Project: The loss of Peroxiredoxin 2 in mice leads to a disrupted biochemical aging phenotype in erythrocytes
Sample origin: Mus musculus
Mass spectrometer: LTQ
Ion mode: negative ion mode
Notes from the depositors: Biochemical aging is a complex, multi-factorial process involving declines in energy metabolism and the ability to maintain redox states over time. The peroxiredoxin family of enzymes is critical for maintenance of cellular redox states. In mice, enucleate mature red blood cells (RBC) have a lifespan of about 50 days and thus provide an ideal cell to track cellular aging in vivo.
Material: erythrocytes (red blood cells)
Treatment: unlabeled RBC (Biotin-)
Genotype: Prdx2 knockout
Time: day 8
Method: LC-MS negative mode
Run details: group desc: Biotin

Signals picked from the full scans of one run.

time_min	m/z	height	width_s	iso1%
5.48	572.4	1.8e4	2	56
5.48	859.5	1.7e4	4	-
5.48	876.6	1.4e4	2	54
5.49	255.3	9.5e6	2	16
5.49	473.3	1.8e6	2	32
5.49	510.9	6.2e5	2	19
5.49	534.6	2.5e5	1	20
5.49	809.4	7.3e4	8	-
5.49	728.5	4.9e4	2	-
5.49	727.5	4.4e4	2	-
5.49	300.3	3.3e4	2	-
5.49	302.1	2.0e4	2	-
5.49	419.2	1.4e4	2	-
5.49	469.0	1.4e4	1	36
5.50	760.6	2.7e4	11	55
5.50	718.6	1.6e4	9	-
5.50	316.4	1.6e4	7	-
5.51	232.3	9.6e4	2	22
5.51	346.4	6.7e4	16	-
5.51	423.0	2.3e4	3	-
5.51	439.4	2.8e4	2	36
5.51	243.3	2.4e4	2	-
5.51	405.5	2.2e4	7	-
5.52	563.0	4.5e4	1	-
5.52	717.6	2.9e4	7	-
5.52	326.8	2.1e4	2	-
5.52	105.3	1.8e4	15	-
5.52	537.1	1.6e4	2	-
5.52	632.7	1.4e4	2	-
5.52	281.3	2.5e6	2	19
5.52	351.3	2.3e5	3	30
5.52	808.4	1.5e5	8	-
5.52	297.4	5.0e4	4	32
5.52	327.2	4.0e4	2	-
5.53	793.8	2.1e4	3	-
5.54	331.3	3.8e5	2	25
5.54	269.3	3.6e5	1	19
5.54	246.2	4.2e4	2	-
5.54	359.3	2.7e4	2	35
5.54	810.5	2.3e4	8	39
5.54	135.1	1.8e4	17	-
5.54	347.4	2.3e4	16	36
5.54	396.6	1.9e4	6	-
5.54	353.3	1.5e4	6	-
5.55	302.5	4.7e5	1	19
5.55	345.3	2.2e5	16	-
5.55	301.5	1.1e5	1	-
5.55	300.5	1.8e4	2	-
5.55	248.2	2.9e5	2	16
5.56	395.5	4.6e4	4	-
5.56	447.5	2.3e4	54	-
5.56	666.6	1.5e4	7	-
5.56	505.6	1.4e4	6	-
5.57	307.3	1.3e5	1	22
5.57	831.6	5.9e4	11	77
5.57	652.3	1.6e4	2	-
5.57	205.2	6.7e5	2	17
5.57	524.3	5.5e4	2	35
5.57	339.3	4.3e4	2	30
5.57	759.5	4.1e4	14	-
5.58	404.4	2.9e4	16	-
5.58	875.6	1.9e4	11	-
5.58	560.6	1.7e4	5	-
5.58	538.5	1.4e4	8	-
5.59	500.3	1.8e5	2	27
5.59	559.5	2.9e4	14	-
5.59	314.6	2.8e4	2	-
5.59	407.1	1.5e4	5	37
5.59	158.3	1.4e4	3	-
5.59	445.4	1.2e5	16	-
5.59	873.6	5.0e4	7	-
5.60	173.1	4.3e4	16	-
5.60	183.2	2.3e4	15	-
5.60	357.3	2.2e4	2	-
5.60	295.3	2.2e4	4	-
5.60	599.3	1.6e4	3	-
5.60	476.4	1.6e4	2	50
5.61	794.2	4.3e4	6	33
5.61	795.1	1.6e4	8	-
5.61	620.7	1.6e4	8	-
5.61	394.5	1.5e4	2	-
5.61	311.4	4.6e4	2	27
5.61	175.1	2.9e4	11	-
5.61	807.6	2.7e4	6	-
5.61	528.2	1.9e4	3	32
5.61	415.4	1.7e4	4	-
5.61	886.2	1.6e4	3	-
5.61	418.5	1.6e4	3	-
5.61	884.9	1.4e4	4	86
5.61	861.4	1.4e4	3	-
5.61	230.1	1.4e4	2	-
5.62	316.6	7.1e5	3	-
5.62	106.4	7.3e4	6	-
5.62	379.6	6.4e4	3	-
5.62	659.6	4.9e4	3	22
5.62	377.7	4.1e4	3	-
5.62	651.4	1.8e4	4	-
5.62	409.2	1.6e4	2	-
5.62	595.5	1.5e4	2	-
5.63	318.6	2.8e7	2	20
5.63	317.8	7.7e6	2	-
5.63	637.4	6.7e6	2	30
5.63	636.3	3.4e6	2	-
5.63	635.3	5.4e5	2	-
5.63	364.3	3.9e5	2	29
5.63	363.3	1.4e5	2	-
5.63	380.1	3.5e4	3	-
5.63	532.4	3.4e4	3	-
5.63	664.4	3.0e4	3	63
5.63	884.7	2.9e4	2	42
5.63	402.4	2.8e4	2	-
5.63	526.2	2.6e4	2	-
5.63	483.3	2.3e4	2	41
5.63	103.1	2.3e4	3	-
5.63	440.5	1.4e4	2	-
5.63	883.4	1.4e4	6	-
5.63	634.6	1.7e5	2	-
5.63	500.4	1.0e5	2	-
5.63	501.3	6.4e4	1	-
5.63	633.7	4.2e4	2	-
5.63	573.9	2.4e4	3	-
5.63	362.4	2.4e4	2	-
5.63	582.2	1.7e4	3	-
5.63	531.9	1.6e4	3	-
5.63	616.4	1.6e4	3	-
5.63	153.2	1.6e4	2	-
5.63	433.4	1.6e4	3	-
5.63	301.0	1.4e4	3	-
5.64	379.1	4.0e4	3	-
5.64	416.4	3.3e4	3	-
5.64	417.3	1.9e4	3	-
5.64	469.1	1.7e4	2	-
5.65	602.1	2.9e5	2	24
5.65	566.6	9.7e4	4	50
5.65	600.4	2.7e4	3	-
5.65	790.6	2.2e4	45	-
5.65	476.3	1.4e4	3	-
5.66	283.3	6.3e6	2	17
5.66	329.0	7.0e4	2	25
5.66	833.7	6.8e4	2	-
5.66	842.1	2.4e4	9	-
5.66	395.4	1.8e4	2	-
5.66	134.3	1.7e4	8	-
5.66	343.7	1.6e4	1	-
5.66	380.9	1.5e4	2	-
5.66	222.2	1.4e4	5	-
5.68	372.8	1.7e4	9	-
5.68	526.4	1.5e4	2	-
5.69	359.4	1.4e4	7	37
5.69	309.4	6.1e4	2	-
5.69	453.3	3.2e4	2	-
5.69	452.4	1.4e4	2	-
5.70	496.7	6.1e4	2	23
5.70	106.1	2.5e4	3	-
5.70	666.4	1.8e4	2	-
5.70	469.2	1.5e4	2	47
5.70	836.4	1.4e4	8	-
5.71	856.0	4.6e4	9	-
5.71	792.5	1.6e4	11	-
5.71	282.4	1.6e4	22	-
5.71	843.1	1.4e4	8	-
5.72	229.2	1.4e4	7	-
5.73	219.3	1.5e5	2	16
5.73	834.4	6.9e4	9	51
5.73	857.1	2.8e4	9	-
5.73	423.3	2.6e4	7	35
5.73	355.2	1.8e4	3	38
5.73	666.8	1.4e4	2	-
5.73	478.4	1.7e4	3	-
5.74	334.6	3.0e4	2	33
5.74	333.4	2.7e4	31	-
5.74	819.8	2.1e4	3	-
5.74	603.9	1.9e4	2	43
5.74	506.5	1.4e4	11	-
5.75	618.0	3.3e4	2	-
5.75	793.8	1.9e4	3	-
5.75	528.3	4.4e4	2	29
5.75	339.4	2.4e4	4	30
5.76	452.4	3.3e4	2	-
5.76	580.0	2.6e4	2	31
5.76	536.6	2.4e4	11	54
5.76	293.2	2.1e4	3	-
5.76	740.5	2.1e4	9	-
5.76	627.4	1.4e4	9	-
5.77	594.0	3.0e4	2	50
5.78	245.2	4.3e4	2	-
5.78	297.4	4.2e4	2	19
5.78	794.3	1.9e4	3	-
5.78	406.6	2.9e4	15	-
5.78	183.2	2.6e4	51	-
5.78	329.4	2.4e4	3	-
5.78	236.3	1.5e4	5	-
5.80	299.3	1.9e4	4	-
5.80	604.1	1.7e4	2	-
5.81	331.3	1.2e5	30	-
5.81	847.2	2.3e4	18	31
5.81	618.0	2.2e4	1	-
5.81	774.7	1.5e4	12	-
5.82	478.3	6.1e4	2	27
5.82	738.5	3.5e4	7	41
